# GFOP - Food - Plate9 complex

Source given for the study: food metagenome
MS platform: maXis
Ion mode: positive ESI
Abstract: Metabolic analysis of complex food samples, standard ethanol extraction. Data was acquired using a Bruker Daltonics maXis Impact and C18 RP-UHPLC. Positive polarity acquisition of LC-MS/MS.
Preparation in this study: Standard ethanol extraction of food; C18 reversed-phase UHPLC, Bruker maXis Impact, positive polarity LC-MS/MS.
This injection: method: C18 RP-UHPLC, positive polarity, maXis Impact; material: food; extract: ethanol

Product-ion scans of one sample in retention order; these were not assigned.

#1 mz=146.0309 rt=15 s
Product m/z = 99.0277 112.0226 113.0300 114.0330 115.0269 123.0799 126.0392 127.0435 144.0500
Int. = 0.05 0.22 1.00 0.15 0.08 0.05 0.19 0.05 0.20

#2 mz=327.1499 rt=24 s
Product m/z = 122.0722 123.0563 123.0797 124.0600 124.0871 144.0487 156.0481 170.0654 172.0436 174.0591 179.0927 205.1163 206.1287 238.1019 277.1127 295.1215 327.1487
Int. = 0.20 1.00 0.58 0.05 0.20 0.33 0.03 0.03 0.04 0.03 0.04 0.06 0.04 0.17 0.04 0.05 0.07

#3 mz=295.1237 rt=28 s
Product m/z = 81.0463 117.0395 122.0728 123.0798 124.0870 134.0700 144.0484 149.0827 150.0644 151.1027 152.0820 154.0421 174.0590 179.0948 205.1098 206.1181 211.0678 220.0270 224.0202 238.1049 239.9986 295.1221
Int. = 0.19 0.06 0.65 1.00 0.19 0.04 0.14 0.10 0.05 0.05 0.32 0.04 0.11 0.12 0.31 0.04 0.06 0.05 0.05 0.07 0.06 0.20

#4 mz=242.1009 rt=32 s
Product m/z = 98.0239 128.0019 146.0132 147.0138 150.0127 153.0500 163.0562 164.0220 171.0629 180.0493 181.0606 182.0361 218.0728 223.0760 224.0890 242.1001
Int. = 0.05 0.08 0.17 0.05 0.05 0.07 0.06 0.13 0.08 0.05 0.05 0.14 0.05 0.05 0.23 1.00

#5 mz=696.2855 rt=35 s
Product m/z = 276.0764 294.0873 347.1130 459.1662 477.1761 478.1791 479.1797
Int. = 0.18 0.06 0.04 0.09 1.00 0.21 0.04

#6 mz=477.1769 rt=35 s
Product m/z = 128.0037 146.0129 164.0243 182.0355 218.0708 220.1172 236.0813 246.0672 258.0722 259.0744 276.0767 277.0796 294.0869 295.0884 459.1653 477.1767
Int. = 0.04 0.05 0.05 0.04 0.08 0.03 0.11 0.03 0.41 0.05 1.00 0.12 0.28 0.04 0.09 0.28

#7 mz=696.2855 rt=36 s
Product m/z = 258.0658 276.0764 294.0873 347.1136 459.1657 477.1758 478.1789 479.1805
Int. = 0.03 0.20 0.07 0.04 0.10 1.00 0.23 0.04

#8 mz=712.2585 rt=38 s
Product m/z = 202.1088 220.1198 274.0386 292.0488 293.0524 345.0754 346.0800 362.0793 363.0851 364.0908 369.0431 386.0879 457.1280 458.1300 475.1388 476.1394 477.1423 491.1516 492.1419 493.1482 494.1487 495.1492
Int. = 0.17 0.08 0.22 0.17 0.03 0.18 0.04 0.03 0.19 0.04 0.04 0.03 0.20 0.04 0.35 0.07 0.03 0.06 0.14 1.00 0.24 0.13

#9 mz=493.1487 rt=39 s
Product m/z = 202.1100 203.1078 216.0343 220.1198 226.0186 234.0438 244.0278 256.0285 272.0412 274.0382 275.0389 276.0387 292.0475 293.0485 294.0443 345.0721 363.0888 386.0853 457.1252 458.1300 475.1382 493.1480
Int. = 0.57 0.12 0.06 0.08 0.18 0.32 0.29 0.09 0.06 1.00 0.19 0.06 0.61 0.05 0.05 0.16 0.08 0.06 0.14 0.06 0.10 0.13

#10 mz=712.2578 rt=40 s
Product m/z = 202.1080 220.1194 274.0392 292.0500 345.0756 346.0770 363.0866 369.0430 386.0923 457.1285 458.1319 475.1385 476.1397 491.1523 492.1408 493.1487 494.1503 495.1507
Int. = 0.13 0.10 0.20 0.20 0.19 0.03 0.15 0.06 0.03 0.23 0.05 0.34 0.10 0.07 0.15 1.00 0.27 0.12

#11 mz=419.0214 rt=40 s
Product m/z = 208.0107 209.0134 224.0248 226.0201 227.0206 239.9995 241.0017 242.1017 244.0320 251.9975 258.0113 259.0139 268.0144 270.0091 271.0143 271.9954 276.0203 288.0195 314.0018 332.0113 333.0122 419.0203
Int. = 0.55 0.08 0.06 0.99 0.24 1.00 0.20 0.22 0.14 0.14 0.27 0.07 0.09 0.70 0.19 0.07 0.08 0.24 0.08 0.33 0.12 0.08

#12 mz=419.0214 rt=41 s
Product m/z = 208.0093 209.0122 224.0247 226.0211 227.0225 240.0001 241.0019 241.9977 242.1018 244.0302 252.0004 258.0098 259.0127 270.0103 271.0131 271.9897 276.0219 288.0222 313.9995 332.0110 333.0129 419.0232
Int. = 0.58 0.14 0.07 0.91 0.19 1.00 0.27 0.05 0.20 0.12 0.15 0.19 0.05 0.66 0.17 0.06 0.06 0.19 0.08 0.31 0.08 0.10

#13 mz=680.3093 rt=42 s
Product m/z = 242.1005 260.0993 262.0885 313.1266 331.1365 333.1277 374.1389 413.1794 425.1789 443.1901 444.1914 445.1845 461.1988 462.2019 463.1895 464.1927
Int. = 0.27 0.04 0.03 0.05 0.11 0.05 0.04 0.03 0.04 0.20 0.08 0.05 1.00 0.31 0.65 0.11

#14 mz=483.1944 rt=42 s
Product m/z = 90.0551 184.0974 202.1081 220.1194 221.0737 221.1217 234.0929 244.0794 244.0976 262.0867 280.0674 304.0980 315.1169 316.1363 333.1248 334.1401 374.1367 445.1771 463.1887 464.1904 465.1959 481.1762
Int. = 0.04 0.06 0.16 1.00 0.08 0.10 0.03 0.05 0.06 0.31 0.19 0.04 0.06 0.04 0.20 0.03 0.11 0.06 0.78 0.17 0.03 0.05

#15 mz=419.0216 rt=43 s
Product m/z = 208.0098 209.0122 224.0246 226.0208 227.0225 238.0051 240.0002 241.0018 242.1002 244.0319 252.0005 258.0104 259.0135 270.0104 271.0114 271.9879 276.0208 288.0208 314.0008 332.0101 333.0113 419.0220
Int. = 0.61 0.14 0.06 0.99 0.21 0.06 1.00 0.23 0.18 0.12 0.13 0.25 0.05 0.74 0.20 0.05 0.06 0.20 0.06 0.34 0.08 0.08

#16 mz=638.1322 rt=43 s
Product m/z = 239.9998 270.0103 271.0122 288.0213 295.9895 314.0005 332.0102 333.0128 417.0273 419.0211 420.0230 421.0232
Int. = 0.03 0.19 0.05 0.05 0.03 0.06 0.37 0.10 0.05 1.00 0.33 0.08

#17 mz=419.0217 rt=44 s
Product m/z = 208.0098 209.0115 224.0264 226.0203 227.0221 238.0043 239.9993 241.0014 242.1012 244.0304 252.0005 258.0111 259.0121 270.0102 271.0112 271.9960 276.0200 288.0210 314.0002 332.0105 333.0120 419.0229
Int. = 0.66 0.14 0.05 1.00 0.22 0.05 0.97 0.23 0.12 0.11 0.10 0.22 0.06 0.68 0.14 0.05 0.08 0.18 0.08 0.33 0.07 0.08

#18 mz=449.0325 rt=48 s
Product m/z = 124.0405 208.0086 226.0192 238.0199 239.0238 239.9998 242.0965 256.0301 257.0333 270.0095 271.0106 274.0425 275.0441 276.0754 288.0210 300.0204 301.0220 318.0287 327.0881 332.0127 362.0205 449.0295
Int. = 0.15 0.16 0.18 0.22 0.13 0.16 0.19 0.77 0.15 1.00 0.27 0.33 0.09 0.18 0.16 0.49 0.16 0.24 0.10 0.12 0.37 0.11

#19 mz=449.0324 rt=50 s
Product m/z = 124.0402 208.0089 226.0178 238.0199 239.0211 240.0018 242.1000 252.0004 256.0301 257.0332 270.0096 271.0111 274.0428 276.0744 282.0153 288.0205 300.0209 301.0193 318.0345 332.0120 362.0177 363.0222
Int. = 0.13 0.13 0.17 0.39 0.19 0.19 0.12 0.14 0.63 0.20 1.00 0.25 0.30 0.08 0.07 0.14 0.66 0.18 0.32 0.19 0.22 0.09

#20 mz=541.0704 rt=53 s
Product m/z = 208.0100 226.0217 227.0229 239.9997 241.0023 251.9988 258.0085 270.0104 271.0123 276.0210 288.0199 289.0229 295.9904 314.0029 332.0107 333.0122 334.0100 375.0330 417.0294 419.0222 420.0227 421.0251
Int. = 0.11 0.15 0.04 0.16 0.04 0.12 0.08 0.58 0.13 0.05 0.17 0.04 0.05 0.12 0.72 0.19 0.04 0.06 0.06 1.00 0.34 0.06

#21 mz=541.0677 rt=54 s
Product m/z = 208.0088 226.0204 240.0004 241.0025 244.0303 251.9979 258.0110 270.0109 271.0133 272.0048 288.0210 295.9901 313.9996 332.0106 333.0127 334.0124 375.0357 393.0420 417.0264 419.0213 420.0215 421.0229
Int. = 0.10 0.14 0.15 0.05 0.04 0.07 0.06 0.50 0.16 0.04 0.20 0.08 0.11 0.69 0.15 0.04 0.03 0.04 0.04 1.00 0.33 0.10

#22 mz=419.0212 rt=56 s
Product m/z = 208.0094 209.0110 224.0251 226.0204 227.0219 230.0151 238.0045 239.9995 241.0013 244.0309 251.9998 258.0103 259.0122 268.0164 270.0101 271.0124 276.0205 288.0205 313.9993 332.0104 333.0125 419.0216
Int. = 0.69 0.14 0.06 0.99 0.24 0.05 0.07 1.00 0.24 0.12 0.13 0.26 0.06 0.05 0.73 0.16 0.07 0.18 0.06 0.31 0.07 0.08

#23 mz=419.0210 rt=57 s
Product m/z = 208.0102 209.0117 224.0264 226.0200 227.0220 238.0060 239.9995 241.0016 242.0016 244.0311 251.9993 258.0100 259.0127 270.0101 271.0119 271.9912 276.0203 288.0210 314.0000 332.0107 333.0124 419.0219
Int. = 0.66 0.15 0.05 0.97 0.22 0.06 1.00 0.25 0.05 0.12 0.12 0.22 0.07 0.69 0.17 0.05 0.06 0.17 0.06 0.28 0.08 0.08

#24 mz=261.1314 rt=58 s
Product m/z = 122.0718 131.0038 131.0489 149.0139 189.0208 189.0542 208.0140 212.0082 226.0156 227.0220 258.0107 261.1334
Int. = 0.09 0.06 0.20 0.10 0.07 0.20 0.06 0.08 0.12 0.07 0.06 1.00

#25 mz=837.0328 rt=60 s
Product m/z = 240.0041 270.0104 271.0112 288.0233 314.0008 332.0102 333.0107 417.0318 419.0218 420.0244 421.0262 441.0034 442.0029 591.9695 623.9691 670.0091 671.0162 712.0087 713.0113 714.0010 715.0016 716.0003
Int. = 0.04 0.12 0.06 0.03 0.04 0.34 0.05 0.04 1.00 0.30 0.07 0.26 0.10 0.04 0.04 0.08 0.03 0.07 0.05 0.63 0.39 0.11

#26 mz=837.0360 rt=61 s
Product m/z = 270.0114 295.9921 314.0006 332.0116 333.0020 416.1104 417.0248 418.9668 419.0199 420.0234 421.0214 421.0959 421.1704 441.0021 442.0023 670.0114 671.0173 712.0123 713.0083 714.0007 715.0034 716.0035
Int. = 0.11 0.04 0.07 0.26 0.07 0.05 0.07 0.05 1.00 0.32 0.05 0.05 0.07 0.36 0.13 0.11 0.05 0.07 0.06 0.59 0.29 0.10

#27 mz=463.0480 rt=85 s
Product m/z = 208.0101 240.0000 242.1016 243.0489 244.0511 252.0382 269.0357 270.0059 270.0457 283.0210 284.0259 288.0596 314.0378 332.0092 332.0493 376.0375 377.0387 463.0444
Int. = 0.03 0.03 0.03 1.00 0.10 0.05 0.04 0.06 0.15 0.04 0.13 0.08 0.11 0.03 0.08 0.09 0.04 0.09

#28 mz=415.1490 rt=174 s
Product m/z = 110.0734 122.0727 123.0799 140.1074 163.1003 223.1105 251.0956 253.1130 254.1139 281.1076 282.1124 283.1080 314.0882 315.0891 415.1498
Int. = 0.09 0.07 0.08 0.03 0.03 0.03 0.06 0.33 0.04 1.00 0.11 0.05 0.25 0.06 0.14

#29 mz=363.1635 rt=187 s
Product m/z = 305.1575 306.1619 347.1651 363.1652
Int. = 0.43 0.05 0.10 1.00

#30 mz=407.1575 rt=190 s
Product m/z = 184.0872 202.1005 255.0878 256.0931 272.0922 273.0996 274.1018 389.1461 390.1499 391.1949 392.2004 407.1572
Int. = 0.08 0.04 0.80 0.17 0.14 1.00 0.11 0.12 0.03 0.59 0.13 0.83

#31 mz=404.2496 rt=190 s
Product m/z = 87.0452 133.0889 149.0139 174.1060 184.0882 228.0832 230.0894 243.0890 244.0977 255.0884 256.0933 272.0934 273.0999 274.1041 389.1480 390.1616 391.1978
Int. = 0.05 0.04 0.03 0.03 0.15 0.04 0.03 0.04 0.05 1.00 0.12 0.15 0.97 0.05 0.08 0.04 0.09

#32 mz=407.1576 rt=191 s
Product m/z = 87.0457 184.0877 243.0883 244.0935 255.0885 256.0925 272.0907 273.0988 274.1034 389.1442 391.1939 392.1951 407.1594
Int. = 0.04 0.12 0.05 0.06 0.72 0.14 0.10 0.76 0.08 0.09 1.00 0.13 0.56

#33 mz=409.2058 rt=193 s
Product m/z = 391.1281 391.1956 392.1974 407.1611 409.2060
Int. = 0.05 1.00 0.21 0.08 0.86

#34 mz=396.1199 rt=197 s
Product m/z = 172.0882 200.0820 216.0772 243.0888 244.0907 299.0465 313.0619 317.0577 331.0727 335.0674 336.0731 341.0568 349.0830 350.0847 355.0706 359.0673 359.1352 373.0826 377.0774 377.1463 378.1511 391.0941
Int. = 0.13 0.05 0.09 1.00 0.15 0.06 0.06 0.11 0.11 0.32 0.06 0.07 0.52 0.10 0.07 0.25 0.08 0.22 0.11 0.59 0.11 0.12

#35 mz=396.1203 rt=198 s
Product m/z = 172.0884 216.0785 243.0889 244.0910 299.0450 313.0640 317.0574 331.0733 335.0664 341.0579 349.0836 350.0877 353.0789 355.0728 359.0677 373.0824 377.0775 377.1469 378.1512 391.0936 393.2107 394.2127
Int. = 0.10 0.10 1.00 0.18 0.06 0.08 0.16 0.17 0.36 0.06 0.55 0.11 0.08 0.07 0.28 0.31 0.10 0.68 0.08 0.16 0.41 0.15

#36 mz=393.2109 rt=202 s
Product m/z = 87.0460 115.0229 162.0664 220.0481 230.1448 243.0903 256.0912 258.1160 267.1238 276.0788 357.1234 375.1355 375.1604 393.2103
Int. = 0.05 0.04 0.04 0.03 0.05 0.14 0.03 0.04 0.09 0.03 0.04 0.07 0.09 1.00

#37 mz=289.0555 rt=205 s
Product m/z = 93.0315 94.0386 123.0430 124.0505 125.0522 139.0081 142.0874 156.0190 175.0263 187.9983 189.0053 191.0142 209.0197 289.0539
Int. = 0.55 0.06 0.08 1.00 0.07 0.04 0.05 0.04 0.06 0.09 0.09 0.05 0.05 0.26

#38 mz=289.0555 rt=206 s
Product m/z = 93.0324 94.0343 114.0343 115.0198 123.0402 124.0501 125.0527 130.0472 132.0465 139.0538 147.0149 157.0179 162.0198 163.0210 171.0245 172.9948 175.0280 187.9937 189.0025 191.0062 209.0178 289.0546
Int. = 0.57 0.04 0.04 0.04 0.15 1.00 0.04 0.04 0.04 0.06 0.07 0.04 0.09 0.04 0.06 0.04 0.06 0.09 0.07 0.05 0.05 0.17

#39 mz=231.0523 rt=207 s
Product m/z = 81.0357 82.0431 85.0122 102.9678 113.0073 114.0125 115.0221 128.9839 146.9946 147.9975 148.9899
Int. = 0.04 0.32 0.03 0.05 0.44 0.04 0.04 0.16 1.00 0.06 0.07

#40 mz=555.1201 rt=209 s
Product m/z = 124.0508 189.0034 289.0556 290.0598 291.0527
Int. = 0.16 0.05 1.00 0.12 0.08

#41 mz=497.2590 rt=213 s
Product m/z = 479.2474 480.2530 494.2267 495.2323 497.2599
Int. = 0.54 0.14 0.04 0.05 1.00

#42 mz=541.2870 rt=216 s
Product m/z = 251.0821 453.2070 481.2698 497.2318 523.2748 524.2787 525.2756 539.2554 541.2863
Int. = 0.02 0.02 0.02 0.06 0.32 0.06 0.02 0.02 1.00

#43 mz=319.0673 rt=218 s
Product m/z = 123.0417 139.0382 140.0424 154.0620 189.0038
Int. = 0.05 1.00 0.04 0.31 0.08

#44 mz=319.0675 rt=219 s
Product m/z = 123.0435 124.0519 139.0388 140.0426 153.0544 154.0616 157.0488 189.0039
Int. = 0.11 0.04 1.00 0.06 0.06 0.33 0.04 0.03

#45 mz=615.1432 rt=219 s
Product m/z = 139.0383 153.0543 154.0621 155.0657 189.0050 319.0676 320.0702 321.0652
Int. = 0.35 0.24 1.00 0.08 0.15 0.78 0.10 0.06

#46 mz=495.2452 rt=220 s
Product m/z = 139.0390 319.0616 437.2378 438.2417 492.2413 493.2274 495.2448
Int. = 0.04 0.04 0.21 0.05 0.05 0.48 1.00

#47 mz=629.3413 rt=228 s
Product m/z = 133.0860 155.0714 569.3146 585.2856 586.2899 611.3259 612.3425 613.3339 626.2789 627.3028 629.3411
Int. = 0.01 0.01 0.01 0.11 0.02 0.17 0.04 0.01 0.03 0.01 1.00

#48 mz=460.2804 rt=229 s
Product m/z = 73.0311 87.0466 89.0614 90.0656 117.0568 133.0884 134.0919 161.0848 177.1149 178.1210 205.1116 221.1452 371.2250 415.2565 419.2307 443.2515
Int. = 0.62 0.05 0.72 0.05 0.05 1.00 0.07 0.07 0.36 0.04 0.12 0.08 0.03 0.21 0.12 0.12

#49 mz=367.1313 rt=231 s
Product m/z = 122.0736 123.0802 199.1025 200.1085 201.1124 202.1258 233.0878 234.0908 266.0696
Int. = 0.19 0.11 0.04 1.00 0.16 0.07 0.33 0.09 0.16

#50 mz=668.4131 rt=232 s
Product m/z = 87.0465 89.0619 113.0618 131.0736 133.0883 157.0891 175.1000 177.1160 221.1415 540.0270 615.3677 622.0347 623.0406 655.3599 668.4133
Int. = 0.18 0.10 0.04 0.11 0.28 0.04 0.06 0.10 0.04 0.03 0.12 1.00 0.13 0.14 0.07

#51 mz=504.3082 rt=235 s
Product m/z = 73.0304 74.0341 87.0464 89.0621 117.0578 133.0884 134.0930 161.0843 177.1152 205.1100 206.1150 221.1429 239.1556 265.1707 283.1817 327.2056 371.2347 459.2901 460.2869 463.2553 487.2820 504.3076
Int. = 0.48 0.04 0.05 0.71 0.05 1.00 0.10 0.05 0.43 0.25 0.04 0.06 0.04 0.04 0.06 0.04 0.04 0.17 0.05 0.08 0.13 0.04

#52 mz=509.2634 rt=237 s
Product m/z = 507.2449 509.2636
Int. = 0.14 1.00

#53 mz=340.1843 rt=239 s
Product m/z = 89.0625 133.0880 181.0464 207.0573 233.0776 251.0903 337.6722 338.1807 340.1823
Int. = 1.00 0.60 0.52 0.73 0.45 0.44 0.59 0.91 0.45

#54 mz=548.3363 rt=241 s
Product m/z = 73.0311 89.0625 117.0570 131.0739 133.0886 134.0915 161.0842 175.0990 177.1160 178.1199 205.1106 206.1141 221.1417 249.1380 265.1689 459.2852 503.3134 504.3157 507.2836 531.3115 532.3152 548.3361
Int. = 0.35 0.45 0.06 0.04 1.00 0.09 0.09 0.03 0.36 0.04 0.25 0.03 0.10 0.03 0.04 0.04 0.13 0.04 0.04 0.13 0.05 0.08

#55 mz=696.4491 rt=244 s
Product m/z = 87.0449 89.0623 131.0728 133.0890 134.0919 175.1025 177.1171 178.1179 219.1289 221.1436 265.1713 309.1988 679.4161 680.4319 681.4219 696.4539
Int. = 0.06 0.54 0.05 1.00 0.10 0.06 0.48 0.04 0.04 0.17 0.05 0.03 0.17 0.09 0.03 0.14

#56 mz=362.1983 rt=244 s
Product m/z = 115.0238 181.0398 183.0846 229.1034 247.1187 359.6830 362.1976
Int. = 0.94 0.25 0.30 0.93 0.28 0.30 1.00

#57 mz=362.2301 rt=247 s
Product m/z = 58.0454 72.0818 73.0321 80.0571 87.0465 89.0624 90.0667 102.0703 111.0782 115.0758 124.0824 131.0059 133.0901 149.0118 156.1423 162.0918 177.1154 183.1534
Int. = 0.16 0.06 0.35 0.14 0.10 1.00 0.06 0.30 0.10 0.04 0.11 0.04 0.75 0.05 0.14 0.05 0.21 0.09

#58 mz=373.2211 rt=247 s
Product m/z = 58.9638 73.0315 87.0498 89.0624 102.0679 107.0743 133.0883 134.0919 144.0791 177.1161 178.1153 188.1054 217.0148 283.1842
Int. = 0.06 0.10 0.08 1.00 0.15 0.08 0.81 0.10 0.12 0.32 0.07 0.06 0.06 0.07

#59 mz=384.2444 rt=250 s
Product m/z = 58.0457 71.0526 73.0314 73.0670 80.0574 87.0477 89.0635 102.0708 111.0744 115.0779 124.0830 133.0896 134.0936 146.0961 177.1179 184.0860
Int. = 0.20 0.04 0.34 0.04 0.22 0.09 1.00 0.24 0.04 0.05 0.13 0.91 0.05 0.06 0.24 0.03

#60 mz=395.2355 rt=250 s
Product m/z = 58.0465 73.0310 80.0577 87.0477 89.0627 102.0712 107.0728 122.0682 124.0841 131.0720 133.0892 134.0944 144.0781 155.1016 166.0966 175.1017 177.1149 178.1197 221.1442 303.1480 331.1852 347.1754
Int. = 0.08 0.12 0.13 0.17 0.99 0.21 0.04 0.05 0.15 0.05 1.00 0.06 0.11 0.04 0.04 0.03 0.47 0.06 0.10 0.04 0.05 0.05
